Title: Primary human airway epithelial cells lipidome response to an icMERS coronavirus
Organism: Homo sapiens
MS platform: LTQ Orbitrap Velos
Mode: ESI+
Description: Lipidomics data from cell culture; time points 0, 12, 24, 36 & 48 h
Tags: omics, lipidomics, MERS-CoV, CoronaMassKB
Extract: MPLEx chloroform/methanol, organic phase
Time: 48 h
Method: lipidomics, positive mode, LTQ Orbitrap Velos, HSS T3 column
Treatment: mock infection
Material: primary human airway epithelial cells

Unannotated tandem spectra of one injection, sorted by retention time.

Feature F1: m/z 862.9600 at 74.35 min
110.9808:4 124.1111:6 282.3125:6 357.3399:4 496.5059:5 586.4551:5 590.6526:7 602.4064:4 614.8303:4 772.8168:4 774.8324:12 788.8679:8 844.9312:7 862.9729:100

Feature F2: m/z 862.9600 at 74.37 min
300.3544:3 535.8405:4 563.7761:8 577.7667:4 590.6783:5 611.6615:4 761.0336:3 766.0348:4 775.2012:6 788.9843:5 802.7323:8 844.2925:14 845.4453:90 846.0675:100

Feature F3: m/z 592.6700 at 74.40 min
338.3775:1 468.5127:2 592.6741:100

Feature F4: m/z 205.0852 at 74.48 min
90.1120:6 121.0574:11 135.1313:12 145.0174:6 149.0405:97 163.1186:100 164.0239:12 169.1561:3 177.1703:28 187.1380:24 188.1610:25

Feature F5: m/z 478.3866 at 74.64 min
361.1650:13 393.3263:17 415.2357:8 418.3120:34 419.2423:14 420.3421:23 421.3407:13 436.1096:11 442.4034:13 443.2953:16 459.5440:35 460.3982:100 461.3871:45 470.0886:14

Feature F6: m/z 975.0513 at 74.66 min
675.7297:5 789.4045:5 813.7303:3 897.4495:4 915.0594:3 916.0018:3 916.9762:5 919.4728:3 922.2808:9 939.2993:6 940.1617:47 956.1213:5 957.1040:34 958.1315:100

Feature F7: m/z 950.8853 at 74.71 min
537.5834:8 551.5678:19 565.7294:14 649.6915:13 651.6783:61 663.7700:25 677.7311:100 691.8958:19 705.9268:12 820.0040:6 907.8459:6 932.2673:6 933.2024:24 934.1130:13

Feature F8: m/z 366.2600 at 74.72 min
95.0850:64 97.1022:36 106.9060:43 122.8750:33 129.0936:32 138.1352:31 142.8823:32 168.2168:32 228.7866:29 249.7666:30 268.2974:100 348.2208:45 348.2534:39

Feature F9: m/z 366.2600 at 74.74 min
154.0771:9 254.1811:7 268.3352:23 280.2702:14 284.2664:8 306.1648:38 307.1260:14 308.2606:12 309.1594:28 322.2442:10 338.3342:17 348.3075:100 349.2608:39 357.2768:10

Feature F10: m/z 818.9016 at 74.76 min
506.6901:4 534.7279:5 547.5890:4 549.5736:4 562.7272:12 580.8165:4 633.7080:6 646.7889:3 663.5537:7 757.4114:3 773.1022:3 801.0109:53 802.0353:100 802.8112:4

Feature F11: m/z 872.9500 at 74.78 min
573.6074:6 575.6353:13 603.7249:4 636.8993:8 687.7749:7 771.8168:4 775.0577:4 810.9697:4 812.9215:5 814.9515:6 838.0889:13 855.0265:43 856.0331:100 856.8866:6

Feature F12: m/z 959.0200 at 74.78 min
95.0857:46 97.1013:55 109.1008:62 123.1162:73 151.1484:38 176.1455:41 185.8607:41 289.0812:42 298.2316:40 355.1057:45 579.0968:41 603.5313:59 659.5994:100 898.5519:46

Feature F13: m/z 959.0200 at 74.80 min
603.7296:3 631.7682:4 657.8051:4 659.8381:8 885.2220:2 899.1416:2 899.9769:3 906.1105:14 923.2759:5 924.1538:100 925.2191:3 941.1129:23 942.1193:58 943.0691:3

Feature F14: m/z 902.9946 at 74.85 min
575.6537:4 576.9784:2 577.7423:5 590.7807:3 601.7167:6 603.6335:82 605.7546:8 629.7405:3 647.6660:14 867.9246:5 884.2593:10 885.1647:30 886.0703:100 887.0170:4

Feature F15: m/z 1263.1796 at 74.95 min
339.3115:6 639.7474:5 681.7482:7 749.8031:10 818.0151:7 954.0460:7 1008.7303:5 1022.4272:6 1203.7275:8 1217.4331:6 1233.1416:17 1244.7098:6 1245.7327:25 1246.3540:100

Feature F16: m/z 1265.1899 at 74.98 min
273.3445:6 535.6720:7 700.9348:6 824.9719:6 873.1340:6 874.0420:6 1013.8386:10 1037.2015:7 1166.2800:7 1180.0750:9 1193.4719:7 1205.6128:14 1247.5566:36 1248.3801:100

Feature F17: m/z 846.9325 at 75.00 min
282.3147:2 296.3302:4 352.3920:2 356.3877:1 520.5806:1 534.5960:16 538.5892:2 562.6265:2 576.6404:2 590.6581:31 594.6532:3 618.6927:1 828.9227:12 846.9344:100

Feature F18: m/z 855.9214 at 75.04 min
589.8273:8 599.7070:7 603.7841:7 645.8236:7 687.9216:9 771.9324:9 795.8295:6 797.8608:8 800.0391:6 813.9517:10 820.0536:6 829.0597:22 838.0009:100 838.8219:28

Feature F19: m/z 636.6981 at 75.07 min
357.1378:49 510.7200:5 618.8479:100 619.7643:26

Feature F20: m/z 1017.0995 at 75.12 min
366.3617:9 517.0236:9 715.8721:14 749.2643:12 866.6300:9 867.8359:9 955.4708:11 956.6425:12 957.4187:9 959.1621:27 964.0922:10 982.3138:36 999.1436:100 1000.2174:76

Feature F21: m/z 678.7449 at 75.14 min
272.2921:88 300.3318:100 310.3662:13 338.3846:24 356.4228:30 520.7941:2 548.7437:6 590.6910:5 620.7451:2 634.9346:6 660.7240:15 661.6085:33 662.5552:4

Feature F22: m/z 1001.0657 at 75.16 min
538.5178:4 660.8721:4 687.7828:5 915.8794:7 923.3040:5 927.3390:15 940.8092:8 941.9446:9 948.2577:20 965.2531:6 966.1901:100 983.2325:45 984.2023:35 984.9910:8

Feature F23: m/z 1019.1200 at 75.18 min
605.6976:3 650.8644:3 691.7837:3 718.0399:4 719.8466:5 745.8215:9 792.1688:3 935.1681:3 959.1074:4 974.5728:3 983.7000:10 1001.2468:79 1002.2295:19 1019.1188:100

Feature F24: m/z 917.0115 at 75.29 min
95.0849:7 101.0427:5 111.1160:7 123.1166:7 209.7526:5 319.7314:5 342.9077:5 480.1739:5 488.9381:5 517.5361:5 830.2049:5 864.2173:5 879.5492:5 917.0160:100

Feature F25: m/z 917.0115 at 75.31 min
300.3574:3 603.6766:4 617.6706:6 622.7140:3 631.7673:3 750.4215:3 831.5886:3 856.8114:6 858.8619:3 861.2126:4 882.1323:4 898.5260:9 899.2610:31 900.0858:100

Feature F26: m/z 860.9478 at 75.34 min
133.0854:1 268.7516:1 282.3145:3 296.3293:4 300.3248:23 326.9655:1 328.3557:1 338.3723:2 352.3936:3 356.3873:15 585.8840:1 837.8693:1 842.9402:4 860.9501:100

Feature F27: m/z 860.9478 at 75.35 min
338.3933:3 591.1677:2 607.5310:3 608.5833:5 773.7407:3 791.3274:2 800.9718:7 829.2616:2 843.0752:37 844.0853:100 844.8359:7

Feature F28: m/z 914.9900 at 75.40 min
480.7238:4 590.6586:4 630.6053:5 634.8334:4 810.7584:7 829.7485:9 854.9315:5 855.7776:10 856.8539:6 879.1008:11 880.1344:13 897.0610:75 898.0693:100 899.3483:7

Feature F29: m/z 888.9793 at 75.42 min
589.6516:5 590.7477:5 592.8243:7 618.3295:5 633.7715:7 801.7592:5 804.8044:4 828.9684:8 844.8907:7 853.8721:5 857.1798:5 870.9873:43 872.0236:100 872.9435:7

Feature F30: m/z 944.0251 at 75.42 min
95.0852:10 97.1009:17 109.1015:10 111.1163:12 125.1331:10 261.1603:7 300.3256:9 381.3438:8 609.5769:7 625.9196:7 658.6863:7 671.2671:7 748.6343:8 944.0316:100

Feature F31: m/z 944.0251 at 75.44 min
267.3369:2 624.0576:2 658.8231:2 884.2257:2 885.1167:2 886.1571:2 887.2494:3 901.0023:3 909.5508:5 910.2889:3 913.1818:3 926.8168:25 928.0405:100 928.7838:3

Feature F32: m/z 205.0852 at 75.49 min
100.9634:3 104.1320:14 108.9422:4 110.8651:4 123.1262:8 135.1720:20 147.1438:14 149.1322:100 162.9674:88 169.1772:7 188.2024:41 189.0123:9

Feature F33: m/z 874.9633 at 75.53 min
551.6617:3 562.7993:4 575.5443:45 577.6989:15 590.8810:4 601.7253:15 603.6348:33 789.9954:5 814.9586:4 816.7078:3 838.8134:4 839.8351:5 857.0391:37 858.0255:100

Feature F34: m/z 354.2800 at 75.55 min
103.0529:100 118.1137:36 175.1061:65 267.0302:4 337.2533:29

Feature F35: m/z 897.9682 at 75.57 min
463.5020:10 505.6844:9 645.8741:7 673.8451:10 729.9364:9 743.9144:7 757.9421:8 785.9286:10 839.9058:9 841.8995:11 871.0787:10 880.0579:100 880.8998:18 881.8027:16

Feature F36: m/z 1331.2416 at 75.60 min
409.4868:5 449.4850:5 483.5749:6 614.8293:5 768.7793:5 818.9199:5 825.0817:7 832.9987:5 1079.5255:5 1091.1617:7 1159.3906:6 1272.3831:13 1314.3306:21 1315.4301:100

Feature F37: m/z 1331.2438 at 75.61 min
477.5379:6 551.6714:5 667.7686:5 735.7157:4 749.7645:4 817.7870:6 954.1130:6 1122.2937:4 1232.6318:4 1271.2272:4 1312.6313:5 1313.8870:29 1314.5671:100 1315.5294:4

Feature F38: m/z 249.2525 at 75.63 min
118.1223:39 132.1379:100 192.1376:5 232.1681:2

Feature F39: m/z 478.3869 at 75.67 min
169.0039:7 212.0988:7 297.3564:8 336.3073:7 391.4562:9 393.4784:8 404.3798:9 415.3504:11 418.3485:32 419.3692:8 420.3791:11 442.3579:21 460.4205:100 461.4081:64

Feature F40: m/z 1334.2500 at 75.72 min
327.3640:7 394.4326:7 547.6937:7 600.8309:6 750.7313:9 818.9744:10 840.1680:7 1161.3071:10 1272.7112:10 1274.5438:19 1302.4923:7 1315.4393:17 1316.6370:40 1317.4163:100

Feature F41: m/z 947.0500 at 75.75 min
590.8401:2 591.8157:3 592.8070:3 593.8920:2 859.4609:2 862.1189:2 884.0300:2 928.4611:4 929.2719:26 930.1368:100 930.8066:2

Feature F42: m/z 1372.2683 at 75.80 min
645.7686:19 825.1719:17 1018.1383:17 1053.4592:16 1145.2623:15 1164.2301:20 1222.2739:16 1285.4789:14 1314.6991:18 1315.5887:24 1327.4467:29 1337.6654:16 1354.7612:13 1355.6407:100

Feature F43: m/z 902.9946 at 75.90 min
577.6281:5 590.7612:14 591.7686:8 601.6803:5 603.6428:79 605.6743:6 629.6832:8 631.6768:4 646.8901:9 873.1565:4 884.3347:5 885.1440:42 886.0784:100 886.7783:3

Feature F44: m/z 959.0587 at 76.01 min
631.7561:8 659.6879:7 806.6266:4 874.1385:6 899.0970:11 899.8043:5 901.1493:3 923.1367:5 924.0978:8 929.7594:4 930.8350:3 941.0051:35 942.1157:100 949.9749:3

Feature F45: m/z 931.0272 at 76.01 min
95.0854:2 106.9014:2 193.0342:1 254.1247:2 398.7082:1 435.6536:1 603.5354:2 618.6884:4 630.6330:2 631.5670:4 701.1335:1 866.0715:1 913.0141:2 931.0286:100

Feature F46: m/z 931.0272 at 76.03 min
603.7023:9 605.8760:5 618.8551:6 619.8150:3 629.7557:11 631.7430:13 646.9645:5 647.8704:6 871.9855:4 873.1927:4 895.5477:5 896.2643:8 913.0402:24 914.1722:100

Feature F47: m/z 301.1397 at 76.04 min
140.1428:4 165.9758:4 216.8882:6 234.8985:14 240.2315:20 240.9408:6 241.9435:4 255.2093:7 258.8995:6 276.9106:6 277.8258:9 282.3140:14 283.1066:6 301.1407:100

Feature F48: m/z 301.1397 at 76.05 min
189.1025:22 193.1625:25 201.2071:22 202.1075:37 227.9694:25 240.3047:100 241.1829:73 242.2950:30 244.2737:33 255.2667:61 257.3190:43 265.1558:23 282.3166:92 284.3184:66

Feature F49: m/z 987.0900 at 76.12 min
221.1775:2 328.3160:2 603.6111:4 604.6731:2 605.7277:3 685.4943:3 687.8929:9 901.3060:3 927.0608:3 940.9004:5 951.4130:3 968.0767:4 969.2012:34 970.1482:100

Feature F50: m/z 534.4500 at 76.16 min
288.9073:9 300.9088:7 304.9030:10 306.9187:6 317.9116:7 322.9144:21 347.9214:28 365.9311:7 415.8584:12 433.8650:7 474.8701:100 475.8716:25 492.8806:47 493.8808:12

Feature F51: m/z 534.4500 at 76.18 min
342.0397:9 447.4423:9 449.3755:15 472.4900:9 474.1843:36 475.0825:30 476.4374:15 490.5683:9 491.5690:10 492.4941:10 498.2112:10 499.2874:18 516.5785:100 517.4857:68

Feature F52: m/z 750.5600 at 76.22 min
390.3387:42 604.7040:10 620.0319:12 632.8104:12 661.8070:18 663.2227:11 663.9132:14 665.5006:9 690.6500:19 707.6104:100 708.5337:11 731.9274:26 732.7938:95 733.5638:17

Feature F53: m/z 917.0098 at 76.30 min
592.7375:4 663.9897:6 827.8469:5 856.9946:10 858.8688:6 859.6624:6 871.0492:6 875.2457:9 881.9819:10 887.0634:4 898.8979:34 900.0779:100 900.9150:12 917.0077:89

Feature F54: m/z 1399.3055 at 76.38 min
419.3774:4 599.6370:7 600.7994:7 749.8205:4 773.0206:4 955.2496:4 1159.3073:3 1227.5020:4 1259.3872:4 1333.4713:4 1340.8573:4 1358.5498:4 1381.9033:5 1383.5225:100

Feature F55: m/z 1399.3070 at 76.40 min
347.4210:5 531.6355:7 557.5609:6 667.7401:5 1020.1040:6 1022.0978:6 1146.8440:10 1158.4299:6 1272.4097:6 1300.5173:6 1340.5099:6 1381.8263:7 1382.4641:100 1383.5516:5

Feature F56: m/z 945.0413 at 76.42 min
645.8254:2 782.7365:3 783.7582:3 859.9215:3 886.0570:3 886.9617:2 902.0884:3 910.1145:2 913.1913:2 927.0051:28 928.1317:100

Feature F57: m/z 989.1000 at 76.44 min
254.7487:3 577.8538:4 688.0196:2 689.7544:4 784.1276:2 891.2906:2 900.2356:3 928.9246:9 929.9402:3 954.0188:5 962.4186:4 969.8540:3 971.1122:36 972.1957:100

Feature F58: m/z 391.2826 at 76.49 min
71.0981:13 113.1056:31 149.0007:96 167.0160:20 261.0018:22 279.1414:100 373.4363:4

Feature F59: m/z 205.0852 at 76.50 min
101.1005:3 104.1077:35 105.1267:24 144.0381:3 146.9968:14 148.1255:10 149.1580:99 149.9701:16 157.1152:3 160.2085:3 162.0671:5 163.0286:100 187.1587:32 188.1358:11

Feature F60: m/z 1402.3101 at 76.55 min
775.6641:28 905.2191:25 930.5664:26 1069.3661:28 1142.3246:28 1274.4663:42 1276.3247:26 1342.7030:85 1344.7003:53 1352.7484:28 1366.8535:25 1384.7092:98 1385.6079:100 1386.4536:35

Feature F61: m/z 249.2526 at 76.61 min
118.1223:36 132.1379:100 192.1375:4

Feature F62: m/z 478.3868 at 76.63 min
90.8781:3 100.9581:3 102.1271:5 108.8891:3 109.1014:4 167.9932:7 263.9005:8 281.9116:5 304.9026:19 322.9132:38 360.8377:38 418.8541:6 419.8513:100 439.9707:3

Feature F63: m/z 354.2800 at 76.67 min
103.0293:100 118.0789:37 175.0794:64 266.9984:3 294.2186:2 336.3691:10 337.2618:33

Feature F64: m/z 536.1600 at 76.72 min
149.0443:38 167.0549:14 221.0836:9 223.0628:8 239.0940:6 281.0501:55 299.0606:100 341.0164:8 344.9754:11 359.0273:16 415.0349:54 417.8552:11 476.8684:33 503.1059:12

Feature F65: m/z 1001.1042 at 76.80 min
298.3352:6 552.7301:5 744.6002:5 777.3574:8 786.1985:7 885.1062:6 900.0900:6 941.5593:8 944.0771:7 965.3772:7 966.1614:20 977.3793:6 983.0640:77 984.1191:100

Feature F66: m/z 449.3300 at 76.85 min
289.2247:9 290.2280:18 291.1886:18 309.3010:8 319.2924:7 364.9253:9 389.2742:21 390.3566:11 391.3039:14 392.4102:8 407.3231:15 431.4429:100 432.4449:30 433.2020:33

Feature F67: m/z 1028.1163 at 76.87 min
664.9561:8 757.3323:10 774.7744:10 837.8459:9 943.4138:9 944.3536:25 969.1506:12 969.9124:19 983.2184:13 993.1588:15 999.0320:25 1009.2705:14 1011.2935:91 1012.2634:100

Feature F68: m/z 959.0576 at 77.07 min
603.8776:7 788.4497:4 851.8883:4 874.1058:15 881.9080:4 898.8754:8 899.8910:6 900.8881:5 902.7361:4 917.0571:5 923.0396:6 933.4811:7 941.0184:51 942.1180:100

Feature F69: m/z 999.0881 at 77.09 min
658.7369:10 662.8422:10 686.7595:14 809.7168:8 901.1302:9 914.3922:18 938.9774:15 941.7388:9 956.7886:17 960.5742:9 963.5536:31 964.3038:10 981.1499:81 982.1637:100

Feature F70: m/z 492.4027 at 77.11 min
371.3714:11 374.4019:13 407.1502:14 408.1454:19 411.1267:12 432.1436:41 433.1232:27 434.3899:42 435.4550:10 457.4271:11 458.4404:9 474.4910:100 475.4621:42 483.2926:14

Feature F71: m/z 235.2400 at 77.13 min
118.1214:100 132.1596:7 136.0619:3 138.1169:12 175.1955:2 178.1748:20 193.0311:8 217.1952:4

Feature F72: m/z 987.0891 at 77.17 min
603.6310:4 687.8391:5 689.9397:3 732.0527:2 782.8358:3 901.5963:3 929.7495:4 942.2230:3 944.8146:2 968.3372:8 969.0769:24 970.1794:100 971.0770:3 987.0991:67

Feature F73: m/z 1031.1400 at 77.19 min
731.7458:5 769.4393:3 868.8665:6 902.3364:4 910.9800:4 912.8695:10 946.8055:4 972.1709:5 989.0516:4 995.5322:5 1003.9867:4 1013.2430:16 1014.0659:54 1031.1469:100

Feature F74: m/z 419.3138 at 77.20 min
102.9039:3 109.1003:4 136.0917:3 141.0421:3 149.0228:69 151.0729:3 201.2423:3 208.9592:3 284.2041:3 300.9626:3 317.3762:3 322.0297:3 360.8376:100 378.8435:3

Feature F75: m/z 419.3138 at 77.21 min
127.0776:45 149.0373:13 275.1120:100 293.1768:19 334.2239:2 359.3248:6 361.1674:5 383.2579:3 401.2983:19 402.3031:5

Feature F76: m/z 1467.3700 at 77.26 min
551.8098:28 848.7123:25 861.8767:17 875.5034:15 878.7063:41 906.9172:15 1066.4482:16 1078.2649:18 1153.1106:16 1286.4935:16 1390.0286:17 1449.2003:17 1449.9614:30 1450.6425:100

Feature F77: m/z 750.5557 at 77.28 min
361.3952:13 386.8779:9 390.2747:44 652.6635:10 665.3892:23 666.0934:14 691.4235:9 692.5005:8 707.6559:100 708.6554:11 732.0898:9 732.8256:47 733.5682:18 741.9193:8

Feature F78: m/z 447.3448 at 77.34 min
85.0624:18 99.0561:14 141.0855:62 148.9628:7 288.0103:4 289.1109:100 307.1456:26 387.2737:3 389.2677:3 429.3819:6 430.2608:5 431.1327:32

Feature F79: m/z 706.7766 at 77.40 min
282.3154:43 296.3378:8 300.3711:13 538.7775:17 548.7159:36 576.7411:100 577.7170:20 578.7504:30 594.7927:23 618.8014:8 648.8724:9 662.8601:8 688.7708:16 689.7131:11

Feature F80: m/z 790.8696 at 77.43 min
121.0283:4 184.0727:10 282.3144:3 300.3251:100 338.3765:12 534.5967:2 790.8745:16

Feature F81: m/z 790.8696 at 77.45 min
300.3576:100 338.4034:3 605.7408:11 703.0071:2 772.6937:3 773.8522:6

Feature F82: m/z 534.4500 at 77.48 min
288.9074:11 300.9092:7 304.9027:8 306.9173:7 317.9094:7 322.9136:24 347.9213:25 415.8573:19 433.8676:9 474.7561:7 474.8700:100 475.8708:28 492.8800:48 493.8828:12

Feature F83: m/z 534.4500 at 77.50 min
283.3132:11 371.2772:11 380.3841:15 385.3088:11 416.1053:11 449.1666:32 450.1667:17 474.0975:28 474.9597:48 475.8856:41 477.0288:20 499.4463:14 516.4604:100 517.5401:70

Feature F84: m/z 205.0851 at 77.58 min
85.0982:7 121.1306:6 127.0103:6 132.8471:2 142.0775:4 147.0276:27 147.9945:9 149.0354:100 159.0645:11 163.0478:99 163.9614:44 176.1616:11 187.1697:28 188.2219:6

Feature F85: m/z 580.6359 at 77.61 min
495.3420:6 520.4304:5 521.4564:6 522.5679:6 562.7535:100 563.7564:82

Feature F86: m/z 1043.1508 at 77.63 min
674.8723:19 721.6906:15 790.6768:15 871.6176:18 936.8406:16 949.4354:15 957.9987:22 958.6726:13 968.5100:18 983.1318:24 1007.3481:25 1008.1970:69 1025.0751:100 1026.2903:72

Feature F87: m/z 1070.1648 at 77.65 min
408.3514:15 525.7778:16 548.6434:14 689.5616:14 774.8433:15 825.4750:15 858.7065:19 985.9275:32 986.7720:39 997.9908:19 1011.1201:30 1040.0702:13 1053.3431:100 1054.3438:48

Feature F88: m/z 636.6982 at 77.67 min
356.4173:6 551.5811:8 576.4888:6 577.4155:5 581.3832:6 618.8096:100 619.8264:59

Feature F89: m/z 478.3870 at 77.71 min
106.9027:3 107.9667:4 109.1012:5 142.1231:3 167.9929:4 263.9017:6 281.9132:6 304.9038:16 322.9138:34 360.8374:42 418.8531:5 419.8510:100 437.8586:3 458.9369:3

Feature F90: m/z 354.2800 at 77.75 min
103.0966:100 118.1550:26 175.1094:61 267.1401:4 337.3201:31

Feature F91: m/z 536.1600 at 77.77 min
149.0445:54 167.0550:22 221.0838:12 223.0630:10 239.0939:6 281.0504:55 299.0609:100 320.9182:7 344.9754:30 358.8427:7 359.0274:17 415.0354:32 417.8557:26 476.8689:13
